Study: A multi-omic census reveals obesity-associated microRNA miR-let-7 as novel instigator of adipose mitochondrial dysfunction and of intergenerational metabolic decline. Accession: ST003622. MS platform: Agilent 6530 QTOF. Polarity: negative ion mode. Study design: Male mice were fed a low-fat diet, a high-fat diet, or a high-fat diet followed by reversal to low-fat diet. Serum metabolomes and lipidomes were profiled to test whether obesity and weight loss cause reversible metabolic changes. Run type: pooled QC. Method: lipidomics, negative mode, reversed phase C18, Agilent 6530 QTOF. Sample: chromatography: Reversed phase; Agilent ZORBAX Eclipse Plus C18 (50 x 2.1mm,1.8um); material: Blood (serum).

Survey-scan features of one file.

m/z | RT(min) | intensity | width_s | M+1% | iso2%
142.119 | 11.72 | 1.3e3 | 46 | - | -
768.999 | 11.72 | 1.2e3 | 7 | - | -
808.977 | 11.72 | 1.1e3 | 14 | - | -
307.029 | 11.73 | 2.1e3 | 6 | - | -
478.992 | 11.73 | 1.5e3 | 68 | - | -
146.974 | 11.73 | 1.5e3 | 12 | - | -
241.095 | 11.73 | 1.2e3 | 4 | - | -
483.136 | 11.73 | 1.1e3 | 9 | - | -
635.032 | 11.74 | 1.7e3 | 20 | - | -
212.102 | 11.74 | 1.3e3 | 2 | - | -
288.018 | 11.74 | 2.7e3 | 5 | - | -
181.071 | 11.74 | 1.4e3 | 5 | - | -
233.032 | 11.74 | 1.2e3 | 13 | - | -
353.211 | 11.75 | 1.6e3 | 8 | - | -
629.019 | 11.75 | 1.2e3 | 14 | - | -
489.291 | 11.76 | 1.2e3 | 14 | - | -
581.037 | 11.77 | 1.7e3 | 34 | - | -
769.005 | 11.77 | 1.2e3 | 15 | - | -
383.019 | 11.77 | 1.1e3 | 8 | - | -
358.997 | 11.78 | 2.0e3 | 4 | - | -
529.017 | 11.78 | 1.6e3 | 8 | - | -
138.023 | 11.78 | 1.3e3 | 46 | - | -
240.984 | 11.79 | 1.7e3 | 4 | - | -
693.013 | 11.79 | 1.4e3 | 12 | - | -
941.000 | 11.79 | 1.2e3 | 6 | - | -
403.122 | 11.79 | 1.2e3 | 17 | - | -
253.035 | 11.79 | 2.2e3 | 8 | - | -
447.031 | 11.80 | 2.9e3 | 4 | - | -
299.147 | 11.80 | 1.5e3 | 7 | - | -
239.001 | 11.80 | 1.5e3 | 18 | - | -
202.036 | 11.80 | 1.2e3 | 5 | - | -
523.000 | 11.81 | 1.7e3 | 17 | - | -
806.997 | 11.81 | 1.6e3 | 167 | - | -
271.089 | 11.81 | 1.2e3 | 20 | - | -
381.227 | 11.82 | 1.2e3 | 18 | - | -
155.032 | 11.83 | 1.8e3 | 8 | - | -
423.127 | 11.83 | 1.4e3 | 3 | - | -
777.011 | 11.84 | 1.6e3 | 141 | - | -
529.020 | 11.84 | 1.6e3 | 3 | - | -
717.033 | 11.84 | 1.4e3 | 21 | - | -
486.995 | 11.84 | 1.2e3 | 37 | - | -
169.061 | 11.85 | 1.4e3 | 5 | - | -
958.975 | 11.85 | 1.3e3 | 16 | - | -
724.998 | 11.86 | 1.9e3 | 122 | - | -
311.168 | 11.86 | 1.7e3 | 13 | - | -
203.103 | 11.86 | 1.3e3 | 30 | - | -
356.969 | 11.87 | 1.6e3 | 97 | - | -
212.099 | 11.87 | 1.1e3 | 6 | - | -
382.137 | 11.88 | 1.3e3 | 9 | - | -
711.016 | 11.88 | 1.3e3 | 28 | - | -
101.004 | 11.89 | 2.3e3 | 5 | - | -
179.062 | 11.89 | 1.6e3 | 14 | - | -
226.001 | 11.89 | 1.6e3 | 5 | - | -
874.029 | 11.89 | 1.3e3 | 46 | - | -
423.130 | 11.89 | 1.2e3 | 4 | - | -
650.994 | 11.89 | 1.2e3 | 18 | - | -
1060.991 | 11.89 | 1.2e3 | 47 | - | -
225.998 | 11.89 | 1.6e3 | 5 | - | -
441.000 | 11.90 | 2.1e3 | 29 | - | -
531.010 | 11.90 | 1.7e3 | 20 | - | -
449.010 | 11.90 | 1.7e3 | 9 | - | -
170.011 | 11.90 | 1.1e3 | 41 | - | -
155.008 | 11.91 | 3.1e3 | 9 | - | -
288.011 | 11.91 | 2.9e3 | 3 | - | -
217.125 | 11.91 | 2.3e3 | 17 | - | -
240.980 | 11.91 | 1.7e3 | 4 | - | -
337.231 | 11.91 | 1.3e3 | 13 | - | -
102.940 | 11.91 | 1.3e3 | 5 | - | -
446.981 | 11.92 | 2.2e3 | 8 | - | -
523.003 | 11.93 | 2.0e3 | 72 | - | -
482.154 | 11.93 | 1.3e3 | 78 | - | -
827.005 | 11.93 | 1.3e3 | 2 | - | -
325.185 | 11.93 | 1.2e3 | 11 | - | -
702.030 | 11.94 | 1.2e3 | 43 | - | -
464.137 | 11.94 | 1.3e3 | 17 | - | -
504.134 | 11.94 | 1.1e3 | 45 | - | -
101.000 | 11.97 | 2.2e3 | 4 | - | -
499.039 | 11.98 | 2.2e3 | 109 | - | -
469.206 | 11.98 | 2.1e3 | 14 | - | -
202.035 | 11.98 | 1.3e3 | 9 | - | -
489.292 | 11.98 | 1.1e3 | 24 | - | -
253.034 | 11.98 | 2.1e3 | 11 | - | -
423.128 | 11.98 | 1.4e3 | 6 | - | -
385.004 | 11.98 | 1.1e3 | 29 | - | -
522.998 | 11.99 | 1.8e3 | 5 | - | -
560.994 | 11.99 | 1.7e3 | 116 | - | -
827.016 | 11.99 | 1.2e3 | 16 | - | -
1018.991 | 11.99 | 1.2e3 | 11 | - | -
169.065 | 11.99 | 1.2e3 | 5 | - | -
373.204 | 12.00 | 1.2e3 | 22 | - | -
171.100 | 12.00 | 1.1e3 | 6 | - | -
620.027 | 12.00 | 1.1e3 | 48 | - | -
441.000 | 12.01 | 2.4e3 | 17 | - | -
239.000 | 12.01 | 1.4e3 | 6 | - | -
454.120 | 12.01 | 1.1e3 | 37 | - | -
101.006 | 12.02 | 2.0e3 | 5 | - | -
240.983 | 12.02 | 1.8e3 | 15 | - | -
695.010 | 12.03 | 2.1e3 | 151 | - | -
225.998 | 12.03 | 1.6e3 | 5 | - | -
155.029 | 12.03 | 1.6e3 | 2 | - | -
174.005 | 12.03 | 1.6e3 | 68 | - | -
276.995 | 12.03 | 2.9e3 | 24 | - | -
553.034 | 12.03 | 1.9e3 | 38 | - | -
531.005 | 12.03 | 1.7e3 | 10 | - | -
889.001 | 12.03 | 1.3e3 | 38 | - | -
233.034 | 12.04 | 1.4e3 | 19 | - | -
792.862 | 12.04 | 1.1e3 | 51 | - | -
156.030 | 12.04 | 1.1e3 | 17 | - | -
299.147 | 12.06 | 1.5e3 | 15 | - | -
745.021 | 12.06 | 1.4e3 | 36 | - | -
285.027 | 12.06 | 1.3e3 | 7 | - | -
195.088 | 12.06 | 1.2e3 | 12 | - | -
793.010 | 12.06 | 1.1e3 | 24 | - | -
221.003 | 12.07 | 1.7e3 | 20 | - | -
284.269 | 12.07 | 1.1e3 | 5 | - | -
212.100 | 12.07 | 1.1e3 | 5 | - | -
447.024 | 12.08 | 2.5e3 | 3 | - | -
687.005 | 12.08 | 1.6e3 | 67 | - | -
383.019 | 12.08 | 1.4e3 | 7 | - | -
422.133 | 12.08 | 2.8e3 | 64 | - | -
225.022 | 12.08 | 2.0e3 | 13 | - | -
717.032 | 12.08 | 1.6e3 | 7 | - | -
449.012 | 12.09 | 2.0e3 | 4 | - | -
693.007 | 12.09 | 1.6e3 | 19 | - | -
422.998 | 12.09 | 1.3e3 | 19 | - | -
102.940 | 12.09 | 1.1e3 | 6 | - | -
547.020 | 12.09 | 1.1e3 | 24 | - | -
155.008 | 12.10 | 2.7e3 | 4 | - | -
340.128 | 12.10 | 1.2e3 | 27 | - | -
527.992 | 12.10 | 1.1e3 | 28 | - | -
520.968 | 12.11 | 2.5e3 | 55 | - | -
472.010 | 12.11 | 2.0e3 | 13 | - | -
605.003 | 12.11 | 1.7e3 | 34 | - | -
421.158 | 12.11 | 1.2e3 | 5 | - | -
253.037 | 12.12 | 2.2e3 | 9 | - | -
739.019 | 12.12 | 1.1e3 | 19 | - | -
101.021 | 12.13 | 1.7e3 | 2 | - | -
179.063 | 12.13 | 1.4e3 | 14 | - | -
181.069 | 12.13 | 1.4e3 | 4 | - | -
192.961 | 12.13 | 1.1e3 | 6 | - | -
363.252 | 12.13 | 1.1e3 | 56 | - | -
139.010 | 12.13 | 1.3e3 | 21 | - | -
538.024 | 12.13 | 1.1e3 | 5 | - | -
219.008 | 12.13 | 1.1e3 | 11 | - | -
449.015 | 12.15 | 1.5e3 | 9 | - | -
101.004 | 12.16 | 2.2e3 | 5 | - | -
113.074 | 12.17 | 3.0e3 | 127 | - | -
551.221 | 12.17 | 1.8e3 | 2 | - | -
225.027 | 12.18 | 2.2e3 | 9 | - | -
381.230 | 12.18 | 1.1e3 | 4 | - | -
799.022 | 12.19 | 1.1e3 | 9 | - | -
128.037 | 12.19 | 1.1e3 | 18 | - | -
169.063 | 12.19 | 1.1e3 | 9 | - | -
663.032 | 12.20 | 1.7e3 | 42 | - | -
179.059 | 12.20 | 1.5e3 | 3 | - | -
421.165 | 12.20 | 1.2e3 | 7 | - | -
182.992 | 12.20 | 1.1e3 | 4 | - | -
321.005 | 12.21 | 3.0e3 | 6 | - | -
226.001 | 12.21 | 1.4e3 | 4 | - | -
274.967 | 12.21 | 1.1e3 | 6 | - | -
233.033 | 12.21 | 1.1e3 | 5 | - | -
389.032 | 12.22 | 2.5e3 | 77 | - | -
471.037 | 12.22 | 2.0e3 | 3 | - | -
308.000 | 12.22 | 1.7e3 | 4 | - | -
865.017 | 12.22 | 1.2e3 | 4 | - | -
958.978 | 12.22 | 1.2e3 | 50 | - | -
297.083 | 12.22 | 1.1e3 | 2 | - | -
401.132 | 12.23 | 1.2e3 | 8 | - | -
195.088 | 12.23 | 1.2e3 | 4 | - | -
568.997 | 12.23 | 1.1e3 | 21 | - | -
309.177 | 12.23 | 1.7e3 | 31 | - | -
142.120 | 12.23 | 1.4e3 | 10 | - | -
581.038 | 12.24 | 2.0e3 | 25 | - | -
627.210 | 12.24 | 1.1e3 | 3 | - | -
155.003 | 12.25 | 3.2e3 | 24 | - | -
101.002 | 12.25 | 2.3e3 | 6 | - | -
181.072 | 12.25 | 1.2e3 | 3 | - | -
170.010 | 12.25 | 1.1e3 | 7 | - | -
225.998 | 12.26 | 2.0e3 | 12 | - | -
551.220 | 12.26 | 1.9e3 | 4 | - | -
146.972 | 12.26 | 1.7e3 | 20 | - | -
138.025 | 12.26 | 1.2e3 | 8 | - | -
1079.006 | 12.26 | 1.1e3 | 36 | - | -
465.020 | 12.27 | 1.4e3 | 16 | - | -
226.984 | 12.27 | 1.3e3 | 9 | - | -
423.131 | 12.27 | 1.4e3 | 4 | - | -
274.965 | 12.27 | 1.4e3 | 8 | - | -
449.010 | 12.28 | 1.9e3 | 5 | - | -
547.020 | 12.28 | 1.3e3 | 85 | - | -
384.177 | 12.28 | 1.1e3 | 16 | - | -
202.036 | 12.29 | 1.2e3 | 9 | - | -
1031.007 | 12.30 | 1.2e3 | 33 | - | -
447.027 | 12.31 | 3.0e3 | 14 | - | -
159.080 | 12.31 | 2.4e3 | 10 | - | -
531.011 | 12.31 | 1.7e3 | 27 | - | -
221.002 | 12.31 | 1.5e3 | 14 | - | -
400.148 | 12.32 | 1.9e3 | 50 | - | -
271.093 | 12.32 | 1.2e3 | 3 | - | -
225.024 | 12.32 | 2.1e3 | 3 | - | -
195.088 | 12.32 | 1.2e3 | 5 | - | -
